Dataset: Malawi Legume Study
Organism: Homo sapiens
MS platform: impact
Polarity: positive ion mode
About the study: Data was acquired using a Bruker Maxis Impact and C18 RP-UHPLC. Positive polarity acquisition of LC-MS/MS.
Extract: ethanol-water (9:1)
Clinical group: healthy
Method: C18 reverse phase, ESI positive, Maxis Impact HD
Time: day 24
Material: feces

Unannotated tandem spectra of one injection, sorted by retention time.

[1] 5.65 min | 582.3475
[
moz=208.062 | i=1000
moz=146.061 | i=531
moz=190.051 | i=320
moz=385.341 | i=153
moz=164.922 | i=150
moz=337.262 | i=139
moz=364.225 | i=136
moz=580.326 | i=136
moz=147.061 | i=133
moz=298.091 | i=126
moz=357.274 | i=126
moz=471.010 | i=126
moz=338.409 | i=119
moz=317.200 | i=116
moz=542.293 | i=116
moz=149.134 | i=112
moz=162.053 | i=112
moz=350.088 | i=112
]

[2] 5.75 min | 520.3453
[
moz=184.074 | i=1000
moz=287.146 | i=133
moz=83.090 | i=107
moz=491.788 | i=104
moz=125.002 | i=91
moz=166.055 | i=91
moz=185.072 | i=91
moz=370.146 | i=91
moz=387.888 | i=91
moz=452.288 | i=91
moz=207.025 | i=81
moz=456.063 | i=81
moz=311.239 | i=71
moz=337.193 | i=68
moz=493.936 | i=65
moz=394.659 | i=62
moz=445.193 | i=62
moz=456.023 | i=62
]

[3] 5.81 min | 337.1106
[
moz=337.107 | i=1000
moz=335.186 | i=91
moz=178.882 | i=71
moz=196.970 | i=71
moz=215.032 | i=61
moz=283.111 | i=56
moz=134.923 | i=54
moz=319.088 | i=52
moz=308.972 | i=50
moz=207.016 | i=48
moz=237.110 | i=45
moz=315.158 | i=45
moz=288.209 | i=43
moz=183.069 | i=41
moz=257.040 | i=41
moz=276.927 | i=41
moz=331.216 | i=37
moz=198.939 | i=35
]

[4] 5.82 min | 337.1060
[
moz=337.109 | i=1000
moz=111.120 | i=61
moz=210.862 | i=56
moz=319.057 | i=49
moz=311.136 | i=42
moz=247.982 | i=39
moz=97.092 | i=36
moz=305.004 | i=36
moz=309.709 | i=36
moz=250.165 | i=34
moz=214.919 | i=33
moz=259.246 | i=33
moz=312.910 | i=33
moz=164.988 | i=30
moz=332.126 | i=30
moz=298.150 | i=28
]

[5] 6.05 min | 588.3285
[
moz=301.156 | i=1000
moz=299.138 | i=527
moz=180.104 | i=435
moz=303.171 | i=394
moz=302.156 | i=189
moz=466.236 | i=133
moz=214.050 | i=117
moz=304.177 | i=97
moz=300.136 | i=86
moz=271.148 | i=82
moz=464.220 | i=79
moz=259.151 | i=76
moz=227.121 | i=69
moz=586.446 | i=63
moz=343.174 | i=61
moz=272.114 | i=56
moz=273.164 | i=51
moz=415.349 | i=45
]

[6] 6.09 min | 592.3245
[
moz=301.155 | i=1000
moz=303.169 | i=534
moz=180.102 | i=519
moz=302.160 | i=161
moz=466.231 | i=142
moz=181.105 | i=122
moz=299.139 | i=119
moz=589.309 | i=95
moz=283.020 | i=92
moz=592.323 | i=92
moz=304.181 | i=89
moz=301.067 | i=78
moz=406.225 | i=66
moz=197.075 | i=61
moz=104.104 | i=59
moz=124.077 | i=53
moz=300.147 | i=53
moz=343.167 | i=52
]

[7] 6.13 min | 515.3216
[
moz=515.321 | i=1000
moz=459.249 | i=290
moz=104.107 | i=162
moz=146.983 | i=59
moz=460.242 | i=45
moz=512.824 | i=44
moz=407.164 | i=42
moz=314.287 | i=34
moz=172.956 | i=33
moz=468.183 | i=31
moz=235.128 | i=28
moz=494.022 | i=27
moz=228.968 | i=26
moz=493.167 | i=26
moz=475.172 | i=25
moz=195.020 | i=24
moz=240.108 | i=24
moz=497.286 | i=23
]

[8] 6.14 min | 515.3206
[
moz=515.323 | i=1000
moz=459.252 | i=126
moz=104.108 | i=112
moz=513.814 | i=104
moz=313.269 | i=47
moz=460.253 | i=43
moz=459.205 | i=34
moz=146.984 | i=26
moz=512.345 | i=24
moz=313.212 | i=23
moz=252.929 | i=22
moz=431.805 | i=20
moz=435.233 | i=19
moz=384.019 | i=18
moz=81.977 | i=18
moz=126.026 | i=17
moz=257.152 | i=17
moz=419.054 | i=17
]

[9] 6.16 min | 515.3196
[
moz=515.322 | i=1000
moz=459.250 | i=223
moz=513.813 | i=133
moz=104.108 | i=111
moz=513.309 | i=44
moz=313.280 | i=41
moz=460.246 | i=38
moz=459.192 | i=32
moz=512.321 | i=30
moz=495.375 | i=27
moz=415.220 | i=26
moz=415.246 | i=25
moz=146.981 | i=24
moz=369.234 | i=24
moz=512.815 | i=24
moz=158.994 | i=21
moz=191.024 | i=21
moz=478.325 | i=21
]

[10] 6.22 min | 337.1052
[
moz=337.106 | i=1000
moz=301.154 | i=86
moz=172.103 | i=69
moz=153.043 | i=63
moz=184.078 | i=59
moz=86.097 | i=57
moz=162.948 | i=57
moz=267.095 | i=57
moz=317.143 | i=57
moz=330.189 | i=57
moz=184.156 | i=51
moz=335.316 | i=51
moz=172.962 | i=37
moz=293.166 | i=37
moz=330.944 | i=35
]

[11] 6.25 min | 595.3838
[
moz=595.384 | i=1000
moz=301.153 | i=65
moz=303.160 | i=58
moz=559.343 | i=57
moz=271.152 | i=52
moz=283.021 | i=50
moz=155.070 | i=46
moz=302.157 | i=45
moz=339.292 | i=43
moz=475.228 | i=42
moz=104.105 | i=40
moz=337.278 | i=39
moz=265.020 | i=35
moz=592.326 | i=35
moz=593.342 | i=33
moz=205.097 | i=28
moz=137.001 | i=26
moz=171.064 | i=26
]

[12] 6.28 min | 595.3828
[
moz=595.384 | i=1000
moz=301.154 | i=46
moz=509.278 | i=44
moz=180.103 | i=33
moz=304.174 | i=32
moz=313.282 | i=27
moz=314.285 | i=24
moz=331.175 | i=23
moz=539.065 | i=23
moz=203.051 | i=21
moz=509.525 | i=21
moz=387.129 | i=20
moz=415.220 | i=20
moz=257.141 | i=19
moz=339.295 | i=18
moz=551.201 | i=18
moz=155.005 | i=18
moz=591.040 | i=18
]

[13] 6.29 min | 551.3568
[
moz=551.357 | i=1000
moz=498.305 | i=28
moz=379.277 | i=25
moz=433.206 | i=22
moz=116.071 | i=21
moz=185.079 | i=21
moz=303.960 | i=20
moz=427.293 | i=19
moz=526.834 | i=19
moz=496.077 | i=18
moz=114.021 | i=18
moz=329.835 | i=18
moz=184.062 | i=17
moz=218.068 | i=17
moz=453.245 | i=17
moz=510.915 | i=17
moz=549.291 | i=17
moz=134.046 | i=16
]

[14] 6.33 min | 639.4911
[
moz=339.223 | i=1000
moz=357.233 | i=956
moz=639.491 | i=692
moz=375.244 | i=409
moz=321.210 | i=167
moz=358.238 | i=160
moz=340.222 | i=149
moz=376.242 | i=59
moz=322.215 | i=38
moz=337.101 | i=32
moz=345.236 | i=32
]

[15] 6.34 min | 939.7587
[
moz=639.490 | i=1000
moz=357.233 | i=524
moz=339.222 | i=446
moz=640.494 | i=428
moz=375.244 | i=248
moz=641.495 | i=101
moz=345.238 | i=99
moz=358.235 | i=98
moz=321.213 | i=75
moz=340.226 | i=62
moz=376.247 | i=53
]

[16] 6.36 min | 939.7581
[
moz=639.490 | i=1000
moz=640.494 | i=412
moz=357.231 | i=365
moz=339.221 | i=266
moz=375.242 | i=215
moz=641.490 | i=103
moz=345.243 | i=84
moz=321.211 | i=77
moz=340.223 | i=66
moz=358.233 | i=38
moz=639.375 | i=36
moz=643.464 | i=30
]

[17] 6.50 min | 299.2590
[
moz=299.261 | i=1000
moz=141.128 | i=249
moz=253.254 | i=236
moz=263.237 | i=187
moz=281.249 | i=177
moz=245.225 | i=111
moz=83.086 | i=95
moz=111.117 | i=94
moz=97.102 | i=78
moz=81.070 | i=63
moz=254.260 | i=62
moz=107.086 | i=52
moz=95.086 | i=49
moz=235.241 | i=44
moz=179.144 | i=40
moz=109.100 | i=38
moz=125.132 | i=36
moz=167.143 | i=34
]

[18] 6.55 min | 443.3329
[
moz=443.335 | i=1000
moz=165.094 | i=180
moz=440.856 | i=135
moz=441.374 | i=125
moz=87.049 | i=106
moz=203.186 | i=93
moz=227.126 | i=93
moz=111.082 | i=87
moz=98.985 | i=84
moz=164.152 | i=84
moz=173.125 | i=84
moz=218.194 | i=84
moz=105.031 | i=80
moz=354.147 | i=80
moz=260.150 | i=77
moz=163.078 | i=71
moz=281.089 | i=71
moz=331.882 | i=71
]

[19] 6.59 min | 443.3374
[
moz=443.340 | i=1000
moz=165.090 | i=70
moz=246.923 | i=58
moz=302.298 | i=58
moz=409.122 | i=58
moz=235.149 | i=57
moz=430.295 | i=57
moz=242.272 | i=52
moz=351.706 | i=52
moz=441.265 | i=51
moz=128.118 | i=49
moz=227.126 | i=49
moz=369.006 | i=47
moz=404.342 | i=47
moz=109.105 | i=46
moz=379.218 | i=46
moz=321.237 | i=43
moz=329.680 | i=43
]

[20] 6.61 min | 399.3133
[
moz=399.309 | i=1000
moz=85.029 | i=120
moz=318.205 | i=89
moz=310.286 | i=66
moz=95.008 | i=54
moz=240.245 | i=54
moz=133.060 | i=52
moz=198.860 | i=49
moz=107.083 | i=45
moz=299.147 | i=45
moz=354.858 | i=45
moz=134.045 | i=43
moz=161.014 | i=43
moz=288.119 | i=43
moz=351.976 | i=43
moz=317.159 | i=41
moz=285.161 | i=39
moz=276.124 | i=37
]

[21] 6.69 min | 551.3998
[
moz=374.261 | i=1000
moz=374.762 | i=478
moz=337.207 | i=197
moz=243.143 | i=170
moz=112.029 | i=160
moz=149.013 | i=159
moz=375.265 | i=147
moz=338.214 | i=132
moz=131.002 | i=109
moz=197.119 | i=98
moz=263.239 | i=97
moz=206.127 | i=92
moz=184.075 | i=64
moz=109.103 | i=55
moz=531.386 | i=55
moz=192.988 | i=48
moz=97.102 | i=45
moz=376.267 | i=44
]

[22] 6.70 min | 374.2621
[
moz=374.261 | i=1000
moz=337.206 | i=195
moz=355.215 | i=132
moz=337.279 | i=129
moz=263.240 | i=121
moz=246.233 | i=108
moz=372.356 | i=106
moz=319.195 | i=98
moz=364.365 | i=90
moz=255.074 | i=87
moz=121.038 | i=82
moz=323.128 | i=82
moz=121.101 | i=71
moz=220.939 | i=71
moz=93.068 | i=69
moz=185.110 | i=69
moz=246.126 | i=66
moz=185.043 | i=63
]

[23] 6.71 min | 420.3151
[
moz=182.083 | i=1000
moz=136.073 | i=334
moz=165.053 | i=237
moz=420.312 | i=148
moz=147.047 | i=118
moz=123.046 | i=109
moz=374.311 | i=88
moz=102.047 | i=77
moz=173.020 | i=77
moz=192.096 | i=74
moz=394.340 | i=72
moz=136.043 | i=67
moz=156.076 | i=67
moz=403.270 | i=67
moz=166.056 | i=65
moz=240.237 | i=65
moz=306.990 | i=65
moz=349.229 | i=65
]

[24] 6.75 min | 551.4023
[
moz=374.260 | i=1000
moz=374.760 | i=563
moz=375.262 | i=200
moz=337.210 | i=164
moz=206.126 | i=91
moz=338.210 | i=89
moz=355.221 | i=78
moz=197.121 | i=73
moz=319.194 | i=50
moz=243.142 | i=40
moz=394.771 | i=36
moz=263.239 | i=31
moz=149.017 | i=31
moz=375.768 | i=30
]

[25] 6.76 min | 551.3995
[
moz=374.260 | i=1000
moz=374.763 | i=366
moz=337.207 | i=253
moz=375.266 | i=102
moz=197.122 | i=72
moz=131.001 | i=54
moz=149.015 | i=54
moz=206.127 | i=49
moz=338.212 | i=40
moz=263.240 | i=39
moz=355.216 | i=39
moz=551.393 | i=37
moz=243.152 | i=35
moz=394.775 | i=34
moz=337.278 | i=32
]

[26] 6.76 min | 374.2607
[
moz=374.260 | i=1000
moz=337.208 | i=342
moz=131.004 | i=78
moz=263.240 | i=76
moz=197.122 | i=70
moz=167.022 | i=68
moz=245.229 | i=62
moz=123.114 | i=58
moz=149.012 | i=57
moz=95.086 | i=53
moz=243.140 | i=50
moz=338.204 | i=44
moz=355.221 | i=41
moz=319.195 | i=38
moz=81.072 | i=34
moz=264.240 | i=31
moz=206.125 | i=30
moz=337.269 | i=29
]

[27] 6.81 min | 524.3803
[
moz=184.073 | i=1000
moz=524.383 | i=327
moz=341.312 | i=232
moz=522.349 | i=198
moz=106.054 | i=152
moz=283.029 | i=113
moz=342.308 | i=113
moz=353.326 | i=93
moz=88.038 | i=85
moz=348.119 | i=82
moz=351.799 | i=77
moz=295.997 | i=72
moz=83.078 | i=70
moz=341.270 | i=70
moz=521.821 | i=67
moz=82.946 | i=64
moz=476.463 | i=64
moz=341.239 | i=62
]

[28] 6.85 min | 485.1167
[
moz=485.112 | i=1000
moz=341.305 | i=196
moz=482.322 | i=177
moz=119.003 | i=127
moz=483.352 | i=124
moz=303.190 | i=114
moz=110.074 | i=108
moz=216.065 | i=108
moz=464.316 | i=101
moz=301.280 | i=95
moz=455.333 | i=95
moz=342.296 | i=91
moz=443.093 | i=91
moz=301.071 | i=88
moz=341.181 | i=85
moz=167.050 | i=82
moz=299.253 | i=82
moz=326.703 | i=78
]

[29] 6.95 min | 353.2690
[
moz=353.270 | i=1000
moz=313.197 | i=89
moz=75.873 | i=79
moz=184.076 | i=74
moz=216.960 | i=74
moz=351.112 | i=72
moz=184.897 | i=69
moz=94.038 | i=67
moz=214.993 | i=67
moz=232.145 | i=67
moz=337.201 | i=64
moz=351.269 | i=64
moz=97.100 | i=62
moz=331.257 | i=62
moz=313.298 | i=59
moz=321.755 | i=59
moz=351.160 | i=59
moz=338.331 | i=57
]

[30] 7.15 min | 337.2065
[
moz=337.203 | i=1000
moz=189.008 | i=610
moz=335.159 | i=597
moz=190.021 | i=512
moz=271.108 | i=476
moz=199.005 | i=451
moz=181.060 | i=403
moz=186.991 | i=366
moz=103.074 | i=354
moz=277.152 | i=341
moz=174.989 | i=329
moz=275.160 | i=329
moz=164.013 | i=317
moz=229.038 | i=305
moz=101.976 | i=293
moz=239.098 | i=293
moz=191.009 | i=280
moz=197.038 | i=280
]

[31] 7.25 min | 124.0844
[
moz=124.088 | i=1000
moz=83.058 | i=53
moz=84.054 | i=53
moz=84.066 | i=38
]

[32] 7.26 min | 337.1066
[
moz=337.106 | i=1000
moz=177.018 | i=118
moz=161.131 | i=95
moz=132.992 | i=86
moz=142.159 | i=80
moz=142.976 | i=80
moz=335.301 | i=75
moz=329.200 | i=63
moz=158.996 | i=52
moz=167.008 | i=49
moz=201.951 | i=49
]

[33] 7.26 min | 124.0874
[
moz=124.089 | i=1000
moz=113.966 | i=50
]

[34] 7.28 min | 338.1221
[
moz=82.941 | i=1000
moz=182.154 | i=683
moz=149.095 | i=585
moz=255.113 | i=488
moz=299.173 | i=464
moz=207.112 | i=439
moz=296.937 | i=415
moz=321.235 | i=390
moz=329.093 | i=390
]

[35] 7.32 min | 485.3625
[
moz=485.362 | i=1000
moz=313.274 | i=218
moz=155.010 | i=76
moz=314.290 | i=71
moz=314.269 | i=65
moz=256.259 | i=58
moz=482.378 | i=58
moz=104.103 | i=56
moz=299.256 | i=56
moz=151.081 | i=54
moz=440.725 | i=48
moz=120.082 | i=43
moz=162.112 | i=43
moz=319.964 | i=43
moz=465.259 | i=43
moz=474.860 | i=43
moz=427.201 | i=41
moz=230.049 | i=39
]

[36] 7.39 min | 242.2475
[
moz=242.251 | i=1000
moz=155.163 | i=119
moz=208.182 | i=119
moz=107.956 | i=108
moz=208.058 | i=108
moz=183.114 | i=97
moz=216.983 | i=79
moz=143.088 | i=72
moz=149.130 | i=69
moz=98.106 | i=61
moz=116.987 | i=61
]

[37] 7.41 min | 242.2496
[
moz=242.251 | i=1000
moz=197.007 | i=105
moz=85.102 | i=99
moz=107.064 | i=90
moz=171.123 | i=81
moz=83.082 | i=72
moz=112.053 | i=57
moz=200.114 | i=54
moz=80.946 | i=48
moz=224.021 | i=48
]

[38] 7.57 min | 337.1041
[
moz=337.106 | i=1000
moz=83.087 | i=68
moz=321.319 | i=55
moz=207.871 | i=43
moz=127.987 | i=40
moz=225.040 | i=38
moz=80.950 | i=35
moz=204.889 | i=29
moz=214.072 | i=29
moz=203.022 | i=27
moz=237.176 | i=27
moz=335.151 | i=27
moz=155.988 | i=25
moz=268.260 | i=25
moz=235.076 | i=23
moz=93.069 | i=22
moz=326.910 | i=22
moz=300.810 | i=21
]

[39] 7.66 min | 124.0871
[
moz=124.087 | i=1000
moz=123.093 | i=122
moz=124.040 | i=40
moz=124.022 | i=32
moz=124.114 | i=27
moz=124.060 | i=24
]

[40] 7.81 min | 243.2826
[
moz=243.286 | i=1000
moz=80.946 | i=723
moz=134.951 | i=723
moz=226.063 | i=617
moz=185.883 | i=490
moz=226.177 | i=447
moz=184.892 | i=426
moz=208.895 | i=362
]

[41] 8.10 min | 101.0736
[
moz=101.071 | i=1000
moz=98.013 | i=143
]

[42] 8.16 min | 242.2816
[
moz=242.284 | i=1000
moz=135.077 | i=70
moz=184.898 | i=70
moz=238.875 | i=55
]

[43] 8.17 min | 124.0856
[
moz=124.087 | i=1000
moz=116.972 | i=28
moz=107.057 | i=25
moz=80.049 | i=17
]

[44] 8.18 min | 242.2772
[
moz=208.893 | i=1000
moz=85.102 | i=806
moz=126.029 | i=583
moz=223.043 | i=583
moz=223.095 | i=500
moz=192.868 | i=472
]

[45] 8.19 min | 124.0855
[
moz=124.086 | i=1000
moz=83.064 | i=85
moz=84.055 | i=49
moz=115.965 | i=35
moz=116.975 | i=30
]

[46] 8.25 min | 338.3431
[
moz=338.346 | i=1000
moz=321.312 | i=146
moz=284.288 | i=141
moz=100.077 | i=131
moz=97.102 | i=119
moz=111.118 | i=99
moz=322.313 | i=94
moz=125.086 | i=87
moz=115.088 | i=79
moz=156.141 | i=79
moz=300.808 | i=79
moz=322.290 | i=79
moz=268.272 | i=74
moz=240.129 | i=69
moz=163.144 | i=67
moz=110.105 | i=65
moz=97.063 | i=62
moz=128.107 | i=62
]

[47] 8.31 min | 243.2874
[
moz=243.287 | i=1000
moz=196.164 | i=541
moz=135.051 | i=476
moz=184.888 | i=410
moz=210.882 | i=410
moz=214.128 | i=377
moz=85.098 | i=344
moz=212.883 | i=328
moz=238.887 | i=328
moz=201.095 | i=262
]

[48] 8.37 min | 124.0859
[
moz=124.087 | i=1000
moz=102.958 | i=28
moz=84.079 | i=22
moz=94.048 | i=20
]

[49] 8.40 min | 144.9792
[
moz=121.965 | i=1000
moz=144.980 | i=178
moz=131.963 | i=129
moz=123.964 | i=44
]

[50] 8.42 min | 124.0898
[
moz=124.087 | i=1000
moz=83.061 | i=67
moz=115.968 | i=57
moz=107.059 | i=29
]

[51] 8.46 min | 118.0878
[
moz=118.086 | i=1000
moz=104.938 | i=41
moz=76.935 | i=34
moz=74.938 | i=31
]

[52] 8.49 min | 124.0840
[
moz=124.087 | i=1000
moz=83.062 | i=24
moz=115.970 | i=23
moz=122.084 | i=14
moz=98.058 | i=11
moz=107.062 | i=10
]

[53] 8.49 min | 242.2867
[
moz=242.283 | i=1000
moz=85.100 | i=73
moz=233.906 | i=69
moz=107.967 | i=63
moz=184.872 | i=63
moz=209.005 | i=63
moz=199.098 | i=59
moz=184.893 | i=53
]

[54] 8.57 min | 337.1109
[
moz=95.085 | i=1000
moz=102.104 | i=969
moz=83.089 | i=875
moz=226.946 | i=688
moz=333.163 | i=656
moz=91.027 | i=625
moz=184.890 | i=625
moz=319.326 | i=625
moz=111.119 | i=562
moz=242.844 | i=562
moz=269.007 | i=562
moz=124.119 | i=531
moz=290.884 | i=531
moz=292.127 | i=500
moz=308.902 | i=500
]

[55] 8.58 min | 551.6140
[
moz=298.343 | i=1000
moz=427.780 | i=390
moz=299.348 | i=327
moz=184.883 | i=301
moz=225.018 | i=301
moz=176.994 | i=257
moz=81.025 | i=248
moz=280.995 | i=221
moz=463.215 | i=212
moz=352.799 | i=204
moz=385.746 | i=204
moz=135.053 | i=195
moz=491.245 | i=195
moz=548.350 | i=195
moz=134.067 | i=186
moz=190.902 | i=186
moz=463.153 | i=186
moz=493.987 | i=186
]

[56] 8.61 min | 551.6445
[
moz=551.638 | i=1000
moz=298.349 | i=227
moz=296.259 | i=119
moz=90.975 | i=84
moz=516.653 | i=81
moz=188.937 | i=77
moz=249.130 | i=68
moz=372.962 | i=68
moz=280.263 | i=66
moz=355.782 | i=66
moz=494.914 | i=64
moz=550.007 | i=62
moz=140.062 | i=59
moz=82.944 | i=57
moz=347.895 | i=57
moz=469.344 | i=57
moz=495.697 | i=55
moz=300.827 | i=53
]

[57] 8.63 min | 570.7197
[
moz=570.722 | i=1000
moz=568.571 | i=178
moz=282.281 | i=97
moz=184.887 | i=86
moz=264.268 | i=76
moz=233.172 | i=69
moz=225.143 | i=67
moz=336.922 | i=63
moz=229.152 | i=61
moz=273.186 | i=56
moz=149.133 | i=54
moz=311.214 | i=54
moz=187.127 | i=52
moz=474.018 | i=52
moz=568.247 | i=52
moz=522.274 | i=48
moz=127.111 | i=45
moz=298.304 | i=45
]

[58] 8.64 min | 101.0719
[
moz=101.072 | i=1000
moz=98.007 | i=149
]

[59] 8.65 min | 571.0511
[
moz=571.056 | i=1000
moz=287.122 | i=46
moz=200.951 | i=45
moz=420.775 | i=42
moz=125.057 | i=41
moz=274.193 | i=40
moz=362.785 | i=40
moz=409.962 | i=40
moz=498.400 | i=40
moz=117.091 | i=38
moz=140.065 | i=38
moz=242.846 | i=37
moz=284.828 | i=36
moz=371.194 | i=36
moz=391.819 | i=36
moz=155.011 | i=33
moz=488.275 | i=33
moz=273.185 | i=30
]

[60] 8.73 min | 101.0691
[
moz=101.071 | i=1000
moz=97.514 | i=100
moz=98.006 | i=94
]

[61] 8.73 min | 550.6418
[
moz=298.350 | i=1000
moz=295.274 | i=826
moz=429.815 | i=565
moz=322.786 | i=478
moz=384.920 | i=464
moz=547.484 | i=464
moz=342.779 | i=449
moz=115.079 | i=406
moz=268.971 | i=406
moz=548.482 | i=406
moz=180.106 | i=391
moz=282.279 | i=377
moz=261.143 | i=362
moz=547.395 | i=362
moz=255.983 | i=348
moz=512.446 | i=319
moz=548.302 | i=319
moz=507.653 | i=304
]

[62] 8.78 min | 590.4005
[
moz=587.545 | i=1000
moz=588.553 | i=688
moz=590.394 | i=629
moz=588.877 | i=130
moz=157.110 | i=127
moz=101.073 | i=121
moz=190.900 | i=107
moz=328.344 | i=107
moz=588.721 | i=107
moz=352.785 | i=104
moz=162.902 | i=101
moz=461.323 | i=101
moz=466.793 | i=98
moz=252.874 | i=94
moz=447.150 | i=94
moz=242.285 | i=91
moz=308.834 | i=91
moz=175.089 | i=88
]

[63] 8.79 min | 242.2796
[
moz=90.966 | i=1000
moz=85.102 | i=909
moz=184.890 | i=818
moz=133.975 | i=788
moz=188.116 | i=728
moz=219.965 | i=728
moz=185.081 | i=697
moz=161.084 | i=515
]

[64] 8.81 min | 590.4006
[
moz=590.398 | i=1000
moz=587.547 | i=811
moz=588.547 | i=392
moz=226.947 | i=154
moz=588.897 | i=95
moz=190.900 | i=88
moz=456.837 | i=72
moz=236.239 | i=70
moz=343.171 | i=61
moz=587.392 | i=61
moz=186.121 | i=60
moz=219.024 | i=60
moz=80.950 | i=58
moz=565.545 | i=58
moz=184.079 | i=53
moz=527.542 | i=53
moz=411.146 | i=51
moz=287.784 | i=49
]

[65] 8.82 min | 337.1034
[
moz=337.106 | i=1000
moz=169.031 | i=81
moz=306.019 | i=76
moz=109.106 | i=73
moz=291.113 | i=71
moz=87.977 | i=63
moz=268.123 | i=61
moz=195.065 | i=59
moz=118.970 | i=54
moz=335.149 | i=54
moz=236.097 | i=44
moz=335.197 | i=44
moz=190.903 | i=41
moz=198.959 | i=41
moz=308.889 | i=41
]

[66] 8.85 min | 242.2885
[
moz=184.890 | i=1000
moz=85.097 | i=306
moz=159.090 | i=282
moz=86.107 | i=259
moz=226.176 | i=259
moz=162.066 | i=200
]

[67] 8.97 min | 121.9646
[
moz=121.967 | i=1000
moz=122.093 | i=178
moz=122.072 | i=133
moz=120.966 | i=60
moz=121.061 | i=47
]

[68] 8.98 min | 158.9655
[
moz=90.976 | i=1000
moz=117.957 | i=149
]

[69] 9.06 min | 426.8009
[
moz=90.977 | i=1000
moz=252.875 | i=157
moz=184.892 | i=140
moz=191.909 | i=129
moz=190.906 | i=115
moz=408.392 | i=106
moz=357.791 | i=92
moz=253.875 | i=90
moz=425.278 | i=90
moz=208.967 | i=84
moz=163.105 | i=81
moz=278.988 | i=81
moz=420.011 | i=81
moz=424.336 | i=81
moz=80.948 | i=78
moz=172.087 | i=78
moz=284.810 | i=78
moz=107.968 | i=73
]

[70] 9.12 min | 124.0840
[
moz=124.087 | i=1000
moz=83.060 | i=29
moz=116.970 | i=24
moz=84.044 | i=12
moz=115.963 | i=8
]

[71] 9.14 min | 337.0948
[
moz=230.109 | i=1000
moz=269.864 | i=1000
moz=225.075 | i=750
moz=296.148 | i=656
moz=169.030 | i=625
moz=222.957 | i=625
moz=259.002 | i=625
moz=211.090 | i=500
]

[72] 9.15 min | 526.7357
[
moz=190.901 | i=1000
moz=523.606 | i=134
moz=191.900 | i=128
moz=208.912 | i=122
moz=226.951 | i=96
moz=158.961 | i=89
moz=320.868 | i=86
moz=524.831 | i=60
moz=523.537 | i=59
moz=253.881 | i=57
moz=190.972 | i=56
moz=388.853 | i=53
moz=524.314 | i=51
moz=188.908 | i=47
moz=231.939 | i=47
moz=192.903 | i=45
moz=190.822 | i=44
moz=90.976 | i=41
]

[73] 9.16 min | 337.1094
[
moz=169.032 | i=1000
moz=111.046 | i=909
moz=270.866 | i=909
moz=90.975 | i=848
moz=190.907 | i=818
moz=149.134 | i=757
moz=250.151 | i=727
moz=257.142 | i=666
moz=184.976 | i=606
moz=206.097 | i=545
]

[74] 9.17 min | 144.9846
[
moz=121.966 | i=1000
moz=144.981 | i=303
moz=131.962 | i=134
moz=123.966 | i=71
]
